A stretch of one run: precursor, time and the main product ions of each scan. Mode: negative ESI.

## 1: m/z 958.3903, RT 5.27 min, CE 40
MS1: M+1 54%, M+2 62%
strong (>30%): 926.4022 236.8609 78.9576 156.8939
medium (5-30%): 598.1614 279.2355 684.7388 419.1274 181.9249 595.6688 675.6750 325.9473 327.2850 144.0289

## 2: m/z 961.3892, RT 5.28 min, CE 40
strong (>30%): 929.4000 78.9575 239.8599
medium (5-30%): 159.8928 601.1619 238.8608 279.2333 158.8924 143.8983 264.8940 649.1612
weak (<5%): 163.9568 325.2439

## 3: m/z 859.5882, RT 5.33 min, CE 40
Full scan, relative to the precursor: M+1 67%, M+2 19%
strong (>30%): 115.9194
medium (5-30%): 158.9746
weak (<5%): 100.9323

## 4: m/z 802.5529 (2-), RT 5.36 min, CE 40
strong (>30%): 742.5331 279.2328 280.2361
medium (5-30%): 253.2169 254.2209 281.2397 267.2339 327.2343 802.5421 741.5363 255.2243 283.2452
weak (<5%): 539.1480 895.4460

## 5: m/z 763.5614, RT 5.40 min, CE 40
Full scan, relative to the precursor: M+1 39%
strong (>30%): 78.9575 703.5430 61.9869
medium (5-30%): 168.0426
weak (<5%): 247.7936

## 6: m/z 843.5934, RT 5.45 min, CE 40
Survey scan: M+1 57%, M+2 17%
strong (>30%): 115.9194
medium (5-30%): 158.9745 61.9868

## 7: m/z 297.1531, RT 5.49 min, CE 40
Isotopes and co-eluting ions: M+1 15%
strong (>30%): 297.1528 183.0114
medium (5-30%): 197.0269
weak (<5%): 228.9894 216.0091 62.9626 184.0188 256.9836

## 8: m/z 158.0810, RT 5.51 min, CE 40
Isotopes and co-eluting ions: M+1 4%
strong (>30%): 115.9194
medium (5-30%): 116.0704 58.0283 158.0814 114.0911 140.0707 98.0598
weak (<5%): 141.8892

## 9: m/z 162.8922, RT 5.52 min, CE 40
strong (>30%): 162.8927
medium (5-30%): 92.9943 145.8896
weak (<5%): 142.9917 118.9916 94.9927 68.9944 91.0174 135.0446 116.9203 99.0032

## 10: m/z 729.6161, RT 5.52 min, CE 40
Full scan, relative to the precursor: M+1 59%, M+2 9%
strong (>30%): 464.0987 82.9268 706.0816 497.7709 709.9617 158.1046

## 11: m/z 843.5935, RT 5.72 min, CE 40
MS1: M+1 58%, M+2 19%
strong (>30%): 115.9194
medium (5-30%): 158.9745 61.9868
weak (<5%): 100.9319 116.9272

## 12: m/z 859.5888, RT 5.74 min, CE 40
strong (>30%): 115.9194
medium (5-30%): 158.9746

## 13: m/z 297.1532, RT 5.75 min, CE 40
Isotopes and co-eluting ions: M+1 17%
strong (>30%): 297.1528 183.0114
weak (<5%): 256.9843 197.0269 62.9625 228.9897 184.0186

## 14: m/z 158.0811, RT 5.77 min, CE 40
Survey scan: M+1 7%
strong (>30%): 115.9194
medium (5-30%): 116.0704 58.0283 158.0813 114.0911 140.0706
weak (<5%): 116.9273 98.0596

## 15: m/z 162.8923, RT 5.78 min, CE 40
strong (>30%): 162.8927
medium (5-30%): 92.9943 145.8898
weak (<5%): 142.9916 118.9917 91.0172 94.9927 68.9944

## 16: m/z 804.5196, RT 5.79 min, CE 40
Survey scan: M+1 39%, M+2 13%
strong (>30%): 327.2336 804.5248 78.9576 283.2427
medium (5-30%): 59.0122 494.2878 772.4824 229.1966 380.1883 612.5754 518.3165 285.8642 198.8533

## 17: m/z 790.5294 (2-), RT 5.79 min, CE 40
strong (>30%): 790.5399 255.2333 327.2334
medium (5-30%): 283.2430 480.3096 330.2526 279.2329 280.2361 730.5298 168.0422 329.2485 224.0694 331.2576
weak (<5%): 229.1955

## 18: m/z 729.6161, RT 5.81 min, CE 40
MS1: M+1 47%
strong (>30%): 279.2333 180.8804 396.2502 688.8090 63.9615 642.9324 309.9951 121.0156

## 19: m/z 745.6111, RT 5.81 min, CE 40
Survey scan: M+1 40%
strong (>30%): 279.2330 255.2335 78.9575 328.2378
medium (5-30%): 327.2339 69.9221 699.6053 152.9947 69.9254 646.1044 217.1642 54.0807 263.7505 93.8990

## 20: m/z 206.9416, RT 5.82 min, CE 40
strong (>30%): 164.8946
medium (5-30%): 162.9824 118.9920 206.9425 166.9915 116.9946 186.9989
weak (<5%): 92.9943 174.8604

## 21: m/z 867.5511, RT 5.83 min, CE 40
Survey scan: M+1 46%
strong (>30%): 61.9868

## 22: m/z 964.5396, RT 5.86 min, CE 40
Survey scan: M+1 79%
strong (>30%): 115.9194
medium (5-30%): 158.9745

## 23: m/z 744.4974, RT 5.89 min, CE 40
strong (>30%): 327.2340 78.9576 283.2431
medium (5-30%): 744.4964 434.2689 59.0121 140.0105 166.8730 446.9589

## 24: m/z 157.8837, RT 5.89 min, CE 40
strong (>30%): 157.8843
medium (5-30%): 116.0704 58.0283 141.8893
weak (<5%): 140.0705 114.0910 98.0598 115.9193 125.9276 112.0754 113.9250 69.9856 59.9817

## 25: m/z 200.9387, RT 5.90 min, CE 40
strong (>30%): 158.8921
medium (5-30%): 130.0497 200.9392 180.9910

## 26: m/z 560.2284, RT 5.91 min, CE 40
strong (>30%): 159.8929 528.2393
medium (5-30%): 158.8928 158.8844
weak (<5%): 175.8883

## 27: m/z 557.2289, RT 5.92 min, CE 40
strong (>30%): 156.8939 525.2401
medium (5-30%): 155.8863
weak (<5%): 172.8890

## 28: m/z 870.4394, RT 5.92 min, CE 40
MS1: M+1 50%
strong (>30%): 78.9576 196.8941 179.8913 99.9244
medium (5-30%): 526.2036 870.4462 115.9191 399.2338 141.9589 180.8989 810.3929 852.4243 61.9868 114.9480

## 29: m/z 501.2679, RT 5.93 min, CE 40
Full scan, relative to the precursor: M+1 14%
strong (>30%): 99.9244 116.9273
medium (5-30%): 115.9194 132.9221

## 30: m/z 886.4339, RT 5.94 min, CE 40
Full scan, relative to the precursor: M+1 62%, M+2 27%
strong (>30%): 78.9575 526.2037 196.8943 179.8914 116.9272
medium (5-30%): 180.8992 115.9198 219.9236 544.2143 99.9245 262.9659 177.9126 163.8964 854.4376

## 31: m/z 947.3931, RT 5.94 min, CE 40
strong (>30%): 915.4102 78.9575 241.8613 240.8599
medium (5-30%): 587.1647 161.8934 160.8913 472.1225 671.5025 525.0833 70.9360 128.1561 67.8848 129.9609

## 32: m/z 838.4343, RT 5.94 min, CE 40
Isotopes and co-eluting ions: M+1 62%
strong (>30%): 78.9575 279.2324 838.4345 196.8947 778.3869
medium (5-30%): 99.9243 115.9190 179.8916 820.4155 303.2337 308.7639 86.1160 540.6190

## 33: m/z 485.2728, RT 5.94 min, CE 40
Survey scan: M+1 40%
strong (>30%): 116.9273 115.9194
medium (5-30%): 485.2751 99.9245

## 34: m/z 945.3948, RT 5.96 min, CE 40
strong (>30%): 913.4074 78.9575 239.8611
medium (5-30%): 159.8929 585.1641 238.8604 683.2141 174.8798 222.8577 254.8481 745.4475 142.8892 260.2624 86.9529

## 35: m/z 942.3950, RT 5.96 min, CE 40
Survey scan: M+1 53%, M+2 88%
strong (>30%): 910.4087 78.9577 236.8620 156.8940
medium (5-30%): 219.8583 582.1678 140.8994 602.1544 139.8910 609.8868 428.4622 602.0556 534.9676

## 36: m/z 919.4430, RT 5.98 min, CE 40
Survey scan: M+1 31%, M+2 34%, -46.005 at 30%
strong (>30%): 78.9575 563.2044
medium (5-30%): 112.9842 827.4281 252.9554 519.2186 535.2137 139.9064 835.5648 460.2801 140.0108 416.6934 312.7472

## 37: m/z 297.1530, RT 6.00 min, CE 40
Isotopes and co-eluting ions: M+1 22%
strong (>30%): 297.1529 183.0114
weak (<5%): 228.9884 256.9843 62.9625 197.0271 276.9896 140.9941 184.0185

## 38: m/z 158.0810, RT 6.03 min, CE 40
strong (>30%): 115.9194
medium (5-30%): 116.0704 58.0283 158.0813 114.0911 140.0706 141.8893
weak (<5%): 116.9272 98.0598

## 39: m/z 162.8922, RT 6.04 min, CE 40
strong (>30%): 162.8926
medium (5-30%): 92.9943 145.8897
weak (<5%): 142.9914 118.9916 94.9925 119.0489

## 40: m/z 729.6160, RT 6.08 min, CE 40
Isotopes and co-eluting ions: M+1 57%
strong (>30%): 77.9972 111.0952 155.0414 401.9696

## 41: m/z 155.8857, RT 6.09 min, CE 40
strong (>30%): 155.8860
medium (5-30%): 139.8911
weak (<5%): 58.0282 84.0440 96.0437 97.0283 115.9629 59.0496

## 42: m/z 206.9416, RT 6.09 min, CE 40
strong (>30%): 164.8947
medium (5-30%): 206.9424 162.9820 118.9914 186.9991 166.9924 116.9944 174.8605
weak (<5%): 92.9943 148.8994

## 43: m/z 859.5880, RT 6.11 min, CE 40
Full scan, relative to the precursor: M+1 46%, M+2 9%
strong (>30%): 115.9194
medium (5-30%): 158.9745

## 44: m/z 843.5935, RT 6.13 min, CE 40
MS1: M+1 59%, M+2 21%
strong (>30%): 115.9194
medium (5-30%): 158.9749

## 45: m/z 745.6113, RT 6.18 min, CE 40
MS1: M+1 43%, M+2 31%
strong (>30%): 78.9576 699.6044 541.2119 720.2056 536.1071 55.9106

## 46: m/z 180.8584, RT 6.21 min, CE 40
strong (>30%): 180.8584
medium (5-30%): 136.9824 163.8869
weak (<5%): 92.9925 164.8947 68.9943 79.9557 132.9891 160.9848 161.0010 140.9946 94.9922 121.1207 100.0368

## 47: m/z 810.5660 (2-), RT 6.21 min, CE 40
strong (>30%): 750.5454 279.2323 301.2175
medium (5-30%): 466.3319
weak (<5%): 257.2279 1585.6952

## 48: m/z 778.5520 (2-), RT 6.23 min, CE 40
strong (>30%): 718.5333 255.2334 253.2175 254.2213
medium (5-30%): 256.2365 257.2399 168.0418 717.5242
weak (<5%): 778.5450 281.2509 716.5276

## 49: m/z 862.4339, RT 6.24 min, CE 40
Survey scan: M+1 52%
strong (>30%): 78.9575 196.8941 255.2332 862.4352 99.9244
medium (5-30%): 179.8913 518.1995 115.9193 802.3894 180.8993 152.9949 114.9479 844.4205 141.9593

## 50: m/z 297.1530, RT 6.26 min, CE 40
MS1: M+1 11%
strong (>30%): 297.1527 183.0113
weak (<5%): 197.0268 62.9624 228.9894 184.0193

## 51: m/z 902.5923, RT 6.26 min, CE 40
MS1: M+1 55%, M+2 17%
strong (>30%): 327.2337 307.2647 842.5786 78.9575
medium (5-30%): 283.2435 532.3403 226.9874 393.4861 467.8876 312.6831 643.8340 92.0573 62.9704 114.9320

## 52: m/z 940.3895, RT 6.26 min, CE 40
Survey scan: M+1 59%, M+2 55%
strong (>30%): 115.9194 908.4007 78.9575 242.8593 162.8924
medium (5-30%): 158.9741 580.1575 255.2341 267.8932 278.0943 397.6896 187.9244

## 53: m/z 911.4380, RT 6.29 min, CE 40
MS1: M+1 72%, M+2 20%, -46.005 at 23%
strong (>30%): 78.9575 555.2021
medium (5-30%): 255.2337 511.2076 196.0378 527.2098 230.8039 256.2388 177.1926 341.2183

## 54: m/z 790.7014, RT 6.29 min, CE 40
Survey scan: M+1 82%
strong (>30%): 78.9575 703.6726 152.9948 255.2342 327.2341 281.2492 421.4149
medium (5-30%): 480.3032 283.2465 330.2539 417.2444 559.5374 59.0122 765.8058

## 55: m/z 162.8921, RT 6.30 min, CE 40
strong (>30%): 162.8926
medium (5-30%): 92.9943 145.8895
weak (<5%): 142.9920 116.9196 114.9991 119.0490 118.9914 91.0172 143.0100 94.9925 95.1240

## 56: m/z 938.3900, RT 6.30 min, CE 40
strong (>30%): 906.4010 78.9576 240.8595 160.8915
medium (5-30%): 239.8614 578.1581 159.8932 471.1241 255.2332 650.1656 122.0002 113.9249
weak (<5%): 399.1260 824.8970

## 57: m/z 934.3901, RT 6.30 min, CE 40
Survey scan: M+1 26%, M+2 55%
strong (>30%): 902.4020 236.8611 78.9576 156.8940 574.1599
medium (5-30%): 255.2338 395.1273 139.8904 727.5626 108.8649 282.2733 517.5887 253.9845 646.1620

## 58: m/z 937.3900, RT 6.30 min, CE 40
strong (>30%): 905.3999 78.9575 239.8605 159.8930
medium (5-30%): 577.1608 238.8602 255.2334 152.9953 158.8921 470.1254 398.1239 537.2015
weak (<5%): 423.1175 122.0004

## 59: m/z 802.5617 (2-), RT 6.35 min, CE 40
strong (>30%): 742.5412 281.2484 253.2175
medium (5-30%): 279.2331 255.2338

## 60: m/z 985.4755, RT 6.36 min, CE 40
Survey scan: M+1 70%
strong (>30%): 78.9575 179.8918 985.4673 196.8940 115.9193
medium (5-30%): 99.9244 116.9272 967.4545 180.9001 283.2633 806.4210 239.1009 378.2960 172.1189

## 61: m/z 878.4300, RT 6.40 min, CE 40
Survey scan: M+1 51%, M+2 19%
strong (>30%): 78.9575 518.1983 196.8939
medium (5-30%): 331.2651 279.2332 179.8916 116.9270 818.5662 590.2007 115.9191 180.8993 279.9706 261.9575 96.9681

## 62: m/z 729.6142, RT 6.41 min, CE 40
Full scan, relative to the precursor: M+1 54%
strong (>30%): 104.8125 108.0409 165.4063

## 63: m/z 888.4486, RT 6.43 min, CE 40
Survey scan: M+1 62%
strong (>30%): 78.9575 196.8939 281.2492 99.9244
medium (5-30%): 179.8911 544.2148 870.4433 828.4004 115.9194 152.9947 141.9588 180.8999 96.9679 196.0376

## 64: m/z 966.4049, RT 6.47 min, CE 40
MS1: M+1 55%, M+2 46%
strong (>30%): 934.4174 115.9193 78.9575 242.8601
medium (5-30%): 162.8921 158.9747 606.1735 281.2485 241.8610 218.9203 267.8925 240.8599 146.8972 145.8890

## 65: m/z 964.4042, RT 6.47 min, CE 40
strong (>30%): 932.4160 78.9575 240.8596 160.8922
medium (5-30%): 239.8609 159.8929 604.1747 281.2492 115.9191 122.0002 185.9230 169.8914 144.8969 827.4317

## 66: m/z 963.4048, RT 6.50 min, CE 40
strong (>30%): 931.4174 78.9575 239.8607
medium (5-30%): 159.8925 603.1734 281.2478 238.8601 158.8924
weak (<5%): 143.8981 544.4447 470.1226 122.0000

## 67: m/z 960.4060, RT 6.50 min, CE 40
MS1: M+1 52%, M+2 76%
strong (>30%): 928.4183 236.8616 78.9575 156.8940
medium (5-30%): 600.1777 281.2485 140.8987 261.8939 139.8911 557.1377 421.1437 165.8942 181.9260 758.9136

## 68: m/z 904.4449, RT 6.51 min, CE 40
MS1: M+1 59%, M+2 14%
strong (>30%): 78.9576 544.2144 196.8938 116.9273 179.8914
medium (5-30%): 590.1990 279.9681 180.8991 115.9194 281.2480 99.9247 94.8648 104.9173 265.1681

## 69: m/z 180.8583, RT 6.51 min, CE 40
strong (>30%): 180.8584
medium (5-30%): 163.8868
weak (<5%): 132.9894 164.8951 140.9950 160.9849 94.9926 136.9825 161.0005 68.9943 79.9558 104.9943 80.1030 92.9926

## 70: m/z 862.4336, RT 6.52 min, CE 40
strong (>30%): 78.9575 283.2642 241.0122 279.2327
medium (5-30%): 152.9949 284.2675 96.9682 280.2355 582.3090 518.1998 223.0020 196.8948 99.9247 255.2349

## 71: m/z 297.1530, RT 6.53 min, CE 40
strong (>30%): 297.1530 183.0113
medium (5-30%): 197.0276
weak (<5%): 62.9624 256.9844 228.9879

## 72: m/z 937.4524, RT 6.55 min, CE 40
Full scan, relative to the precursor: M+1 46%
strong (>30%): 78.9575
medium (5-30%): 581.2149 281.2491 196.0374 303.7608 490.3666 599.0819 133.9546 75.0140

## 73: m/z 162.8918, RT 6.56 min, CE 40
strong (>30%): 162.8926
medium (5-30%): 92.9943 145.8897
weak (<5%): 142.9919 91.0175 119.0490 94.9923 68.9942 118.9913 114.9987

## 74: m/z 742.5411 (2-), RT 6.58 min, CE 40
strong (>30%): 279.2327 255.2331 742.5411
weak (<5%): 480.3095 168.0422

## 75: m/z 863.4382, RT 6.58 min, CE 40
strong (>30%): 78.9575
medium (5-30%): 241.0124 283.2635 813.4439 279.2329 284.2679 280.2359 152.9949 96.9683 285.2696 243.0183 242.0154 179.8912 223.0011

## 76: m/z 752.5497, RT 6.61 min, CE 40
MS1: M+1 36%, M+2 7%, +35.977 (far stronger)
strong (>30%): 281.2486 255.2332 752.5508
medium (5-30%): 78.9575 158.0259

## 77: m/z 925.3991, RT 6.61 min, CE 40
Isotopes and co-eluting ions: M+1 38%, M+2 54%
strong (>30%): 875.4034 242.8605 162.8926 78.9575
medium (5-30%): 241.8602 793.3125 414.4914 370.3794 371.7401

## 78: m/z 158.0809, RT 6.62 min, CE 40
strong (>30%): 115.9194
medium (5-30%): 116.0705 58.0284 158.0811
weak (<5%): 140.0707 114.0913

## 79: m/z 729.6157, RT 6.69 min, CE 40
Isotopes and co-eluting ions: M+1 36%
strong (>30%): 443.7516 642.5911 65.8024 159.7952 90.7438 111.0759 51.5363

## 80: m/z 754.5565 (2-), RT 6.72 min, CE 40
strong (>30%): 754.5582 281.2488 282.2516
medium (5-30%): 255.2320 283.2560 256.2373 158.0264
weak (<5%): 471.7073 257.2397 196.3147 507.8030 646.3463 268.7032 766.9871

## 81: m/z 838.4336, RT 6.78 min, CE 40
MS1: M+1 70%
strong (>30%): 78.9575 838.4280
medium (5-30%): 196.8951 152.9951 255.2333 179.8909 99.9243 778.3765 115.9193 141.9583 815.1915 690.0784 823.4546 303.2331

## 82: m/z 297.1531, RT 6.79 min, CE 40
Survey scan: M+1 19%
strong (>30%): 297.1529 183.0114
medium (5-30%): 197.0272 228.9904
weak (<5%): 62.9625 256.9842 184.0182 216.0087

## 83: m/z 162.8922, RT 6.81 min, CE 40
strong (>30%): 162.8926
medium (5-30%): 92.9943 145.8898
weak (<5%): 142.9916 118.9914 94.9924 91.0176 119.0493 119.0124 135.0438 68.9941 121.0396 146.1498 107.8473

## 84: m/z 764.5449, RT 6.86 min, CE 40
strong (>30%): 329.2493 255.2332
medium (5-30%): 303.2332 78.9575 241.2179 704.5243 281.2485 140.0107 452.2784 285.2581 196.0383

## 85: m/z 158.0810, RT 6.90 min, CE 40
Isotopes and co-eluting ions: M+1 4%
strong (>30%): 115.9194
medium (5-30%): 116.0704 58.0283 158.0813 140.0707 114.0911
weak (<5%): 98.0597

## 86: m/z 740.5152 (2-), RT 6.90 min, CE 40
strong (>30%): 740.5158 304.2364 303.2329 255.2335 256.2365 305.2385
medium (5-30%): 257.2395 140.0107 196.0369 453.2816 1328.7305
weak (<5%): 1102.7931 1005.6087 260.2477

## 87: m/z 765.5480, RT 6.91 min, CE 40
strong (>30%): 329.2494 330.2526 255.2334 303.2328 78.9575 256.2367 304.2365 281.2487
medium (5-30%): 282.2519 241.2183 705.5273 140.0105 196.0381 242.2211

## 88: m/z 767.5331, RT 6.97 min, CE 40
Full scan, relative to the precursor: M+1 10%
strong (>30%): 304.2367 303.2340 305.2397 78.9574 255.2341 282.2524 767.5355 281.2477
medium (5-30%): 330.2525 568.4514 342.1461 216.1653 93.0554 223.9469

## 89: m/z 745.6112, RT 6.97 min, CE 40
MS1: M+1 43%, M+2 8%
strong (>30%): 699.6061 525.7806 307.1515 646.2769 94.9585 276.1933 431.9321 264.0642 164.0807

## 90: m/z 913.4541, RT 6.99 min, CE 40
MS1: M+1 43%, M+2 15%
strong (>30%): 78.9575
medium (5-30%): 581.2178 537.2264 821.4420 196.0371 194.0214 603.1976 553.2202 152.0099 281.2470 139.9070 72.0950

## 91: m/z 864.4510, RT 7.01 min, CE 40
strong (>30%): 78.9575 327.2344 804.5608 864.4500 196.8942 269.2473
medium (5-30%): 179.8913 281.2491 99.9243 283.2420 115.9192 152.9946 804.4156 544.2129

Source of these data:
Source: Mus musculus
MS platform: Thermo Q Exactive Plus Orbitrap
Study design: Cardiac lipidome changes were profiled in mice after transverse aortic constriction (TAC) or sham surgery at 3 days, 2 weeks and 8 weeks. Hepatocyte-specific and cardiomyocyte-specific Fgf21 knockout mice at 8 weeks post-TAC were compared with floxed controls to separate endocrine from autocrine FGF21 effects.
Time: 8 weeks post-surgery
Method: negative ion mode, reversed phase C18
Genotype: Fgf21 floxed control (wild type)
Material: heart
Treatment: sham surgery (control)
Dataset: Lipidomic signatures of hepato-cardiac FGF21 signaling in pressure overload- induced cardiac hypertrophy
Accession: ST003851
